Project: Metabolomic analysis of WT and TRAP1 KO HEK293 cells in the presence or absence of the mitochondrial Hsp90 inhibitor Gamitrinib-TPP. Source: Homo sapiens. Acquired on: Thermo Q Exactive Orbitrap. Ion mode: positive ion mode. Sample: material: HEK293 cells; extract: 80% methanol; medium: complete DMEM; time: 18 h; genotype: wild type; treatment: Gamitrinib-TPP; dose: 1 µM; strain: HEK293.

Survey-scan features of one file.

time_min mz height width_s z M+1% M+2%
10.22 414.144 1.1e5 8 - - -
10.22 301.101 3.6e4 11 - - -
10.22 84.057 1.6e4 7 - - -
10.24 343.164 2.1e5 18 - - -
10.24 120.060 1.7e5 12 - - -
10.24 126.055 9.4e4 26 - - -
10.24 126.091 7.0e4 14 - - -
10.24 458.120 3.2e4 7 - - -
10.26 436.139 8.9e4 7 - - -
10.26 413.083 7.7e4 13 - - -
10.26 331.110 7.5e4 8 - - -
10.26 120.055 3.3e4 12 - - -
10.26 430.122 3.1e4 7 - - -
10.28 87.079 2.1e5 6 - - -
10.28 488.177 1.6e5 9 - - -
10.28 113.071 6.8e4 17 - - -
10.28 117.102 2.8e4 24 - - -
10.28 243.082 2.6e4 16 - - -
10.30 156.068 1.9e5 10 - - -
10.30 173.030 1.1e5 15 - - -
10.30 424.115 1.1e5 11 - - -
10.30 309.128 9.6e4 6 - - -
10.30 202.056 9.1e4 10 - - -
10.30 299.052 7.8e4 11 - - -
10.30 221.988 6.0e4 10 - - -
10.30 126.127 5.5e4 13 - - -
10.30 532.141 3.4e4 7 - - -
10.32 390.105 2.6e5 11 - - -
10.32 250.050 1.7e5 25 - - -
10.32 219.026 1.5e5 12 - - -
10.32 214.067 1.5e5 13 - - -
10.32 287.146 1.4e5 9 - - -
10.32 180.003 1.2e5 14 - - -
10.32 407.075 1.2e5 11 - - -
10.32 226.080 1.0e5 11 - - -
10.32 151.048 9.9e4 11 - - -
10.32 283.075 9.5e4 10 - - -
10.32 457.133 8.4e4 8 - - -
10.32 352.078 7.9e4 7 - - -
10.32 262.128 7.7e4 6 - - -
10.32 396.129 7.4e4 8 - - -
10.32 76.039 6.1e4 20 - - -
10.32 406.985 5.0e4 7 - - -
10.34 330.096 2.7e5 8 - - -
10.34 120.061 2.4e5 8 - - -
10.34 161.092 2.3e5 12 - - -
10.34 131.082 2.2e5 18 - - -
10.34 132.090 2.1e5 7 - - -
10.34 132.063 1.9e5 5 - - -
10.34 402.133 1.3e5 11 - - -
10.34 168.077 1.3e5 19 - - -
10.34 121.062 1.3e5 13 - - -
10.34 204.098 1.1e5 8 - - -
10.34 440.092 1.1e5 5 - - -
10.34 261.093 9.3e4 8 - - -
10.34 308.114 8.5e4 10 - - -
10.34 446.109 7.8e4 10 - - -
10.34 230.045 7.6e4 8 - - -
10.34 318.097 7.1e4 10 - - -
10.34 284.135 6.9e4 8 - - -
10.34 127.087 6.9e4 8 - - -
10.34 329.100 6.9e4 6 - - -
10.34 248.061 6.6e4 12 - - -
10.34 457.089 6.2e4 7 - - -
10.34 405.209 3.3e4 7 - - -
10.34 487.182 2.6e4 7 - - -
10.34 536.165 2.6e4 14 - - -
10.36 130.063 1.1e5 16 - - -
10.36 108.081 9.1e4 24 - - -
10.36 120.071 8.7e4 11 - - -
10.36 142.948 8.3e4 10 - - -
10.36 198.209 7.5e4 22 - - -
10.36 217.129 7.3e4 10 - - -
10.36 140.002 7.1e4 16 - - -
10.36 124.039 6.8e4 11 - - -
10.36 258.093 6.3e4 8 - - -
10.36 494.078 6.2e4 6 - - -
10.36 79.990 5.5e4 10 - - -
10.36 321.043 3.2e4 7 - - -
10.36 565.155 2.2e4 6 - - -
10.38 156.085 2.4e5 11 - - -
10.38 120.061 2.2e5 12 - - -
10.38 120.070 1.9e5 7 - - -
10.38 82.052 1.7e5 7 - - -
10.38 156.064 9.3e4 10 - - -
10.38 341.080 8.5e4 10 - - -
10.38 350.088 8.2e4 10 - - -
10.38 335.094 8.0e4 12 - - -
10.38 179.056 7.9e4 11 - - -
10.38 193.095 6.4e4 10 - - -
10.38 173.021 5.8e4 6 - - -
10.38 172.116 5.1e4 14 - - -
10.38 224.088 4.5e4 11 - - -
10.38 164.091 4.1e4 10 - - -
10.38 144.138 4.1e4 13 - - -
10.38 259.190 3.0e4 10 - - -
10.40 385.003 1.5e5 13 - - -
10.40 307.026 1.4e5 13 - - -
10.40 120.062 1.3e5 5 - - -
10.40 251.054 9.7e4 8 - - -
10.40 495.075 8.2e4 12 - - -
10.40 199.056 6.8e4 11 - - -
10.40 267.032 6.1e4 6 - - -
10.40 273.036 5.0e4 7 - - -
10.40 93.044 4.8e4 8 - - -
10.40 147.169 4.3e4 9 - - -
10.40 70.065 4.2e4 19 - - -
10.40 125.107 3.8e4 12 - - -
10.40 91.052 3.8e4 7 - - -
10.40 261.121 2.0e4 7 - - -
10.42 138.066 1.5e5 17 - - -
10.42 295.031 1.0e5 6 - - -
10.42 144.982 9.3e4 13 - - -
10.42 202.069 6.5e4 10 - - -
10.42 393.297 6.2e4 9 - - -
10.42 146.980 5.6e4 6 - - -
10.42 140.107 4.7e4 4 - - -
10.42 274.274 4.2e4 7 - - -
10.42 306.030 3.7e4 17 - - -
10.42 223.058 3.5e4 6 - - -
10.42 240.065 3.5e4 8 - - -
10.42 331.042 1.9e4 5 - - -
10.44 344.089 1.7e5 12 - - -
10.44 153.991 1.6e5 10 - - -
10.44 139.050 8.6e4 16 - - -
10.44 166.054 8.5e4 11 - - -
10.44 311.026 8.5e4 9 - - -
10.44 267.049 6.5e4 6 - - -
10.44 124.024 5.8e4 19 - - -
10.44 199.039 5.1e4 13 - - -
10.44 272.017 5.1e4 11 - - -
10.44 184.045 4.8e4 7 - - -
10.44 207.078 4.7e4 14 - - -
10.44 328.105 4.0e4 17 - - -
10.46 245.080 2.4e5 12 - - -
10.46 111.055 1.8e5 29 - - -
10.46 196.073 1.4e5 19 - - -
10.46 170.092 9.4e4 14 - - -
10.46 131.162 5.6e4 12 - - -
10.46 365.203 5.2e4 11 - - -
10.46 172.097 5.0e4 8 - - -
10.46 454.022 5.0e4 5 - - -
10.46 182.081 4.8e4 8 - - -
10.46 144.102 4.2e4 7 - - -
10.46 156.025 4.2e4 7 - - -
10.46 198.043 3.9e4 12 - - -
10.46 156.127 3.6e4 9 - - -
10.46 172.152 3.0e4 5 - - -
10.46 100.039 2.5e4 12 - - -
10.48 300.987 1.1e5 13 - - -
10.48 171.087 6.9e4 12 - - -
10.48 426.002 5.0e4 6 - - -
10.48 325.055 4.8e4 5 - - -
10.48 347.037 4.0e4 5 - - -
10.48 447.983 3.9e4 6 - - -
10.48 237.196 3.8e4 10 - - -
10.48 169.134 3.6e4 10 - - -
10.48 112.087 3.5e4 13 - - -
10.48 160.097 3.3e4 6 - - -
10.48 252.144 3.1e4 11 - - -
10.48 112.050 2.8e4 23 - - -
10.48 259.025 2.6e4 5 - - -
10.50 211.012 2.2e5 24 - - -
10.50 257.023 5.9e4 7 - - -
10.50 450.069 5.5e4 5 - - -
10.50 135.101 3.9e4 9 - - -
10.50 311.146 3.7e4 10 - - -
10.50 96.064 3.1e4 11 - - -
10.50 318.978 3.0e4 7 - - -
10.50 166.107 2.8e4 7 - - -
10.50 127.061 2.8e4 7 - - -
10.52 127.073 1.2e5 10 - - -
10.52 96.044 7.5e4 18 - - -
10.52 180.159 5.2e4 13 - - -
10.52 189.123 5.1e4 8 - - -
10.52 112.076 4.4e4 5 - - -
10.52 279.005 4.2e4 7 - - -
10.52 241.227 4.1e4 16 - - -
10.52 188.176 4.0e4 6 - - -
10.52 457.971 3.3e4 6 - - -
10.52 443.992 2.9e4 6 - - -
10.52 75.055 2.3e4 8 - - -
10.52 163.053 2.2e4 10 - - -
10.54 316.982 2.7e5 17 - - -
10.54 295.000 2.7e5 13 - - -
10.54 274.090 2.2e5 13 - - -
10.54 106.086 2.2e5 18 - - -
10.54 188.004 2.1e5 5 - - -
10.54 267.107 2.1e5 23 - - -
10.54 485.071 1.9e5 7 - - -
10.54 404.020 1.7e5 10 - - -
10.54 757.081 1.5e5 5 - - -
10.54 305.103 1.4e5 21 - - -
10.54 137.046 1.2e5 22 - - -
10.54 332.956 1.1e5 10 - - -
10.54 304.161 1.1e5 6 - - -
10.54 190.107 1.0e5 5 - - -
10.54 507.053 1.0e5 7 - - -
10.54 215.069 9.7e4 10 - - -
10.54 495.109 9.1e4 5 - - -
10.54 194.085 8.3e4 7 - - -
10.54 90.091 8.2e4 12 - - -
10.54 610.085 7.7e4 6 - - -
10.54 236.113 6.0e4 10 - - -
10.54 163.071 6.0e4 8 - - -
10.54 116.118 5.9e4 6 - - -
10.54 797.053 5.4e4 6 - - -
10.54 360.055 5.0e4 6 - - -
10.54 213.142 4.9e4 8 - - -
10.54 228.195 4.8e4 6 - - -
10.54 122.081 4.7e4 12 - - -
10.54 246.022 4.6e4 8 - - -
10.54 247.129 4.2e4 5 - - -
10.54 244.190 4.2e4 5 - - -
10.54 404.007 4.0e4 5 - - -
10.54 123.092 3.5e4 8 - - -
10.56 189.030 2.4e5 18 - - -
10.56 163.978 2.2e5 11 - - -
10.56 273.018 2.0e5 14 - - -
10.56 279.046 1.9e5 7 - - -
10.56 214.091 1.7e5 14 - - -
10.56 308.091 1.6e5 7 - - -
10.56 196.064 1.5e5 6 - - -
10.56 239.139 1.2e5 7 - - -
10.56 463.978 1.1e5 11 - - -
10.56 381.079 1.1e5 11 - - -
10.56 391.284 1.0e5 22 - - -
10.56 254.069 9.2e4 4 - - -
10.56 230.044 9.1e4 10 - - -
10.56 596.545 8.8e4 7 - - -
10.56 218.102 7.9e4 6 - - -
10.56 126.074 7.7e4 13 - - -
10.56 151.096 7.2e4 17 - - -
10.56 133.105 6.9e4 14 - - -
10.56 140.082 6.8e4 5 - - -
10.56 80.948 6.6e4 8 - - -
10.56 318.129 5.9e4 5 - - -
10.56 111.025 2.9e4 8 - - -
10.58 246.097 1.7e5 7 - - -
10.58 670.043 1.2e5 9 - - -
10.58 111.026 1.0e5 5 - - -
10.58 534.038 1.0e5 5 - - -
10.58 720.018 9.1e4 12 - - -
10.58 482.522 7.5e4 6 - - -
10.58 216.086 7.4e4 5 - - -
10.58 585.554 6.9e4 5 - - -
10.58 406.015 6.3e4 5 - - -
10.58 314.032 5.0e4 6 - - -
10.58 126.066 3.9e4 7 - - -
10.60 178.071 1.9e5 7 - - -
10.60 501.067 1.5e5 8 - - -
10.60 626.081 1.5e5 5 - - -
10.60 781.084 1.4e5 12 - - -
10.60 108.011 1.1e5 13 - - -
10.60 607.535 9.9e4 5 - - -
10.60 79.228 9.5e4 8 - - -
10.60 395.047 9.5e4 16 - - -
10.60 144.065 8.8e4 10 - - -
10.62 787.074 1.9e5 12 - - -
10.62 127.019 1.7e5 11 - - -
10.62 376.051 1.6e5 9 - - -
10.62 194.009 1.6e5 8 - - -
10.62 648.061 1.3e5 8 - - -
10.62 400.028 1.1e5 5 - - -
10.64 716.061 2.6e5 11 - - -
10.64 185.960 2.6e5 26 - - -
10.64 285.047 2.1e5 11 - - -
10.64 391.053 2.1e5 12 - - -
10.64 555.055 2.0e5 7 - - -
10.64 497.059 1.9e5 7 - - -
10.64 75.031 1.7e5 5 - - -
10.64 442.059 1.4e5 14 - - -
10.64 196.007 1.3e5 9 - - -
10.64 343.005 6.1e4 8 - - -
10.66 287.044 1.5e5 11 - - -
10.66 128.107 1.5e5 67 - - -
10.66 99.055 1.4e5 6 - - -
10.66 79.672 4.6e4 8 - - -
10.68 553.058 2.3e5 13 - - -
10.68 130.086 2.3e5 16 - - -
10.68 721.053 2.3e5 16 - - -
10.68 795.057 2.2e5 13 - - -
10.68 229.067 1.4e5 22 - - -
10.68 450.047 1.3e5 8 - - -
10.68 79.006 8.7e4 15 - - -
10.68 79.450 8.3e4 14 - - -
10.68 435.989 8.0e4 9 - - -
10.68 89.071 4.1e4 18 - - -
10.70 817.039 2.0e5 8 - - -
10.70 283.049 2.0e5 12 - - -
10.70 647.134 1.8e5 5 - - -
10.70 344.041 1.6e5 7 - - -
10.70 660.063 9.5e4 11 - - -
10.70 716.025 9.4e4 23 - - -
10.70 789.072 9.3e4 13 - - -
10.70 397.106 8.9e4 5 - - -
10.70 718.022 7.9e4 26 - - -
10.70 816.112 7.2e4 6 - - -
10.70 495.061 6.9e4 13 - - -
10.72 74.023 2.5e5 6 - - -
10.72 112.039 6.1e4 18 - - -
10.74 393.050 2.7e5 16 - - -
10.74 320.074 2.4e5 8 - - -
10.74 501.052 1.9e5 11 - - -
10.76 499.056 2.5e5 15 - - -
10.76 440.142 2.1e5 8 - - -
10.77 198.010 2.1e5 26 - - -
10.77 462.110 1.8e5 5 - - -
10.77 296.116 1.7e5 8 - - -
10.77 102.078 9.3e4 14 - - -
10.77 366.108 8.0e4 18 - - -
10.79 75.031 2.6e5 12 - - -
10.79 506.087 2.1e5 11 - - -
10.79 331.092 9.4e4 8 - - -
10.79 483.179 9.3e4 9 - - -
10.79 440.128 9.0e4 8 - - -
10.81 485.033 9.8e4 7 - - -
10.83 167.021 2.3e5 12 - - -
10.83 354.010 1.7e5 5 - - -
10.83 477.161 1.2e5 7 - - -
10.83 196.007 1.2e5 12 - - -
10.85 147.102 2.4e5 6 - - -
10.85 461.183 2.0e5 11 - - -
10.85 147.046 1.9e5 7 - - -
10.85 326.012 5.4e4 9 - - -
10.87 294.118 2.2e5 8 - - -
10.87 128.071 2.2e5 58 - - -
10.87 505.160 2.0e5 8 - - -
10.87 149.077 1.9e5 6 - - -
10.87 499.143 1.7e5 9 - - -
10.87 331.101 1.5e5 8 - - -
10.87 152.049 1.2e5 9 - - -
10.87 158.081 1.2e5 26 - - -
10.87 130.011 8.6e4 6 - - -
10.89 273.108 2.5e5 8 - - -
10.89 338.111 1.3e5 6 - - -
10.89 72.081 1.2e5 18 - - -
10.89 194.085 1.1e5 21 - - -
10.91 375.065 2.3e5 7 - - -
10.91 248.999 2.3e5 7 - - -
10.91 180.086 2.2e5 33 - - -
10.91 247.035 1.4e5 7 - - -
10.91 87.044 1.3e5 9 - - -
10.91 130.035 1.1e5 6 - - -
10.91 173.080 9.6e4 5 - - -
10.91 239.139 8.1e4 8 - - -
10.93 80.948 2.1e5 10 - - -
10.93 250.051 1.8e5 11 - - -
10.93 101.060 1.4e5 11 - - -
10.93 323.093 1.1e5 6 - - -
10.93 360.091 1.0e5 11 - - -
10.93 96.922 8.2e4 5 - - -
10.93 220.064 7.8e4 8 - - -
10.93 513.126 7.2e4 5 - - -
10.93 250.996 6.4e4 7 - - -
10.93 474.113 6.3e4 6 - - -
10.95 86.060 2.1e5 18 - - -
10.95 100.076 1.9e5 17 - - -
10.95 340.111 1.4e5 10 - - -
10.95 171.095 1.1e5 42 - - -
10.95 182.033 1.0e5 11 - - -
10.95 87.055 9.6e4 12 - - -
10.95 97.040 8.3e4 32 - - -
10.95 154.016 8.2e4 7 - - -
10.95 82.945 8.0e4 10 - - -
10.95 199.056 6.1e4 11 - - -
10.95 115.087 6.1e4 10 - - -
10.95 121.974 5.7e4 5 - - -
10.95 138.055 5.5e4 28 - - -
10.95 139.087 5.3e4 4 - - -
10.95 89.071 5.2e4 35 - - -
10.97 137.046 1.2e5 40 - - -
10.97 127.073 1.2e5 14 - - -
10.97 413.102 1.0e5 13 - - -
10.97 499.162 8.7e4 8 - - -
10.97 156.069 8.5e4 7 - - -
10.97 102.091 7.7e4 33 - - -
10.97 233.066 7.6e4 7 - - -
10.97 138.066 5.9e4 29 - - -
10.97 126.077 5.1e4 12 - - -
10.97 391.193 4.8e4 11 - - -
10.97 855.149 4.8e4 8 - - -
10.97 166.054 4.2e4 25 - - -
10.97 174.087 4.1e4 4 - - -
10.97 75.055 4.0e4 31 - - -
10.97 184.030 3.7e4 7 - - -
10.97 111.066 3.4e4 5 - - -
10.97 270.016 3.4e4 8 - - -
10.99 708.079 1.4e5 16 - - -
10.99 166.051 9.8e4 41 - - -
10.99 96.044 7.2e4 42 - - -
10.99 521.144 6.3e4 11 1 22 -
10.99 478.108 4.6e4 10 - - -
10.99 94.065 4.4e4 31 - - -
10.99 233.113 3.8e4 6 - - -
10.99 116.034 3.6e4 8 - - -
10.99 200.008 3.2e4 6 - - -
10.99 259.190 1.6e4 6 - - -
11.01 156.083 1.0e5 21 - - -
11.01 146.092 4.8e4 7 - - -
